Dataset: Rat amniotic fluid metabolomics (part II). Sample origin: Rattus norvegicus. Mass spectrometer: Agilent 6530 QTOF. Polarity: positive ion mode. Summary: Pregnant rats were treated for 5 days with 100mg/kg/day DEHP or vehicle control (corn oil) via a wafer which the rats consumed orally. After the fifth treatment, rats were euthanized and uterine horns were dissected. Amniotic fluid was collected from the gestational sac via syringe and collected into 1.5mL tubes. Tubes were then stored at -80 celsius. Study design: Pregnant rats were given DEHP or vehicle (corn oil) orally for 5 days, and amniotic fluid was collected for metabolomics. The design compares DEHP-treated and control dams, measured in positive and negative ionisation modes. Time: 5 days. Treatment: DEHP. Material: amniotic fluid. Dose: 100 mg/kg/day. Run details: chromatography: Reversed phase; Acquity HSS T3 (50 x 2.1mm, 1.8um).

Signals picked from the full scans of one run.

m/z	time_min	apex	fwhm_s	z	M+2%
347.218	21.78	2.5e3	4	-	-
144.066	21.78	2.2e3	5	-	-
367.237	21.78	2.1e3	5	-	-
263.200	21.79	4.5e3	5	-	-
147.955	21.79	2.8e3	11	-	-
500.281	21.79	2.0e3	3	-	-
337.242	21.80	9.8e3	9	-	-
373.236	21.80	8.6e3	10	1	16
283.230	21.81	7.4e3	2	-	-
441.227	21.81	4.4e3	2	1	-
434.266	21.81	3.3e3	4	-	-
412.284	21.81	2.6e3	3	-	-
230.118	21.81	1.8e3	6	-	-
448.283	21.82	4.9e3	3	1	-
426.297	21.82	2.5e3	3	-	-
194.117	21.82	2.3e3	7	-	-
311.219	21.83	8.3e3	3	-	-
428.373	21.83	3.0e3	3	-	-
275.627	21.83	4.4e3	7	2	-
293.214	21.83	4.4e3	9	-	-
274.626	21.83	3.0e3	8	-	-
378.145	21.83	2.6e3	16	-	-
578.278	21.84	3.5e3	7	1	-
581.362	21.84	2.7e3	4	-	-
276.626	21.84	2.0e3	7	-	-
319.226	21.85	1.0e4	11	-	-
188.978	21.85	3.3e3	48	-	-
399.265	21.85	3.1e3	9	-	-
351.252	21.85	2.9e3	15	-	-
322.245	21.85	2.3e3	8	-	-
320.233	21.85	2.2e3	8	-	-
279.220	21.85	2.1e3	3	-	-
452.277	21.86	4.4e3	4	-	-
245.617	21.86	3.5e3	3	-	-
313.225	21.86	2.0e3	4	-	-
140.962	21.87	6.1e3	20	-	-
295.224	21.87	5.3e3	11	1	-
168.016	21.87	2.7e3	20	-	-
355.244	21.87	1.9e3	4	-	-
302.225	21.88	4.8e3	4	-	-
